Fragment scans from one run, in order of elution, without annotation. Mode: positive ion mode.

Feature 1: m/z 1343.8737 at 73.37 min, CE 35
m=1267.3478;h=100

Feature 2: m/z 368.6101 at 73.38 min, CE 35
m=270.0905;h=6
m=277.0738;h=8
m=283.1473;h=7
m=283.9865;h=9
m=295.2368;h=7
m=298.1472;h=9
m=322.1332;h=8
m=323.2455;h=40
m=326.2914;h=100
m=327.2454;h=42
m=340.3321;h=45
m=341.2975;h=7
m=350.2237;h=56
m=351.2155;h=38

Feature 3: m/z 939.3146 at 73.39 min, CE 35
m=606.8483;h=55
m=614.7841;h=48
m=634.0470;h=73
m=680.3959;h=40
m=704.8881;h=39
m=772.1481;h=100
m=782.5345;h=42
m=800.0170;h=85
m=818.6208;h=81
m=892.5476;h=37
m=894.6051;h=73
m=906.5386;h=55
m=920.2996;h=42
m=929.8447;h=59

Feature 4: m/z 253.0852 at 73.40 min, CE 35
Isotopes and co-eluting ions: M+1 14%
m=129.0561;h=6
m=151.0044;h=100
m=152.0593;h=16
m=167.1222;h=6
m=182.0926;h=3
m=197.1791;h=6
m=225.0516;h=9
m=237.9507;h=16
m=239.1267;h=4
m=250.9807;h=4

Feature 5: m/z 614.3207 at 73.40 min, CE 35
m=266.9792;h=21
m=382.1097;h=21
m=473.4943;h=21
m=487.9117;h=25
m=539.2712;h=28
m=549.6144;h=33
m=568.2762;h=31
m=569.5151;h=33
m=577.1152;h=32
m=585.4570;h=17
m=595.3577;h=100
m=596.3820;h=91
m=597.5975;h=39
m=604.3278;h=18

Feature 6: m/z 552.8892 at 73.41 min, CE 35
m=374.4390;h=5
m=403.2762;h=11
m=404.4225;h=28
m=405.3228;h=100
m=406.3144;h=11
m=423.3506;h=9
m=476.4256;h=7
m=477.3622;h=9
m=508.6819;h=6
m=520.4886;h=14
m=524.3090;h=6
m=534.3369;h=23
m=535.3334;h=11
m=543.4295;h=6

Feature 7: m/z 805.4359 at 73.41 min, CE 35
m=309.2732;h=29
m=331.3506;h=27
m=547.4422;h=22
m=592.2946;h=20
m=593.5466;h=68
m=607.5662;h=22
m=629.2817;h=17
m=647.4632;h=35
m=665.7199;h=15
m=755.6802;h=16
m=761.2896;h=51
m=786.5948;h=48
m=787.5229;h=100
m=788.4214;h=32

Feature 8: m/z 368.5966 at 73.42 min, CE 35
m=241.0150;h=12
m=253.1278;h=12
m=279.9205;h=9
m=283.0208;h=10
m=284.1462;h=19
m=309.2664;h=15
m=323.2237;h=45
m=324.3486;h=16
m=326.2616;h=100
m=327.2820;h=43
m=332.3644;h=9
m=340.3150;h=53
m=350.2479;h=91
m=351.2844;h=51

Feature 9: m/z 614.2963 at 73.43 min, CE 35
m=340.3422;h=26
m=403.4695;h=45
m=488.1038;h=44
m=525.5005;h=26
m=539.4014;h=38
m=550.0439;h=28
m=568.3589;h=44
m=571.3493;h=48
m=582.4182;h=38
m=585.2731;h=34
m=591.1657;h=28
m=595.3103;h=100
m=596.2809;h=92
m=604.9753;h=32

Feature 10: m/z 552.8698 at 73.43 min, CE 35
m=403.4324;h=13
m=404.4800;h=22
m=405.3347;h=100
m=406.3590;h=12
m=423.1575;h=15
m=476.4924;h=10
m=477.4094;h=9
m=478.6839;h=5
m=493.4268;h=5
m=508.4875;h=5
m=520.4421;h=17
m=524.5189;h=5
m=534.3784;h=17
m=535.4576;h=10

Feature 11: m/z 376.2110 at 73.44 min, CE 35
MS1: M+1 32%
m=117.9931;h=3
m=127.9437;h=15
m=145.9359;h=100
m=246.1232;h=3
m=358.3362;h=20
m=359.3699;h=4

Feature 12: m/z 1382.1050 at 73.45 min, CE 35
m=987.4659;h=40
m=1234.3124;h=29
m=1249.7123;h=100
m=1335.4077;h=72
m=1337.9065;h=19

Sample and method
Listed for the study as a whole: Petroselinum crispum, blank sample
Mass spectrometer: LTQ-FT (Thermo Fisher Scientific)
Sample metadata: treatment: cultivation shelf grown; tissue: root; organism: Petroselinum crispum; cultivar: Paramount
Study: LC-MS analysis of parsley
Accession: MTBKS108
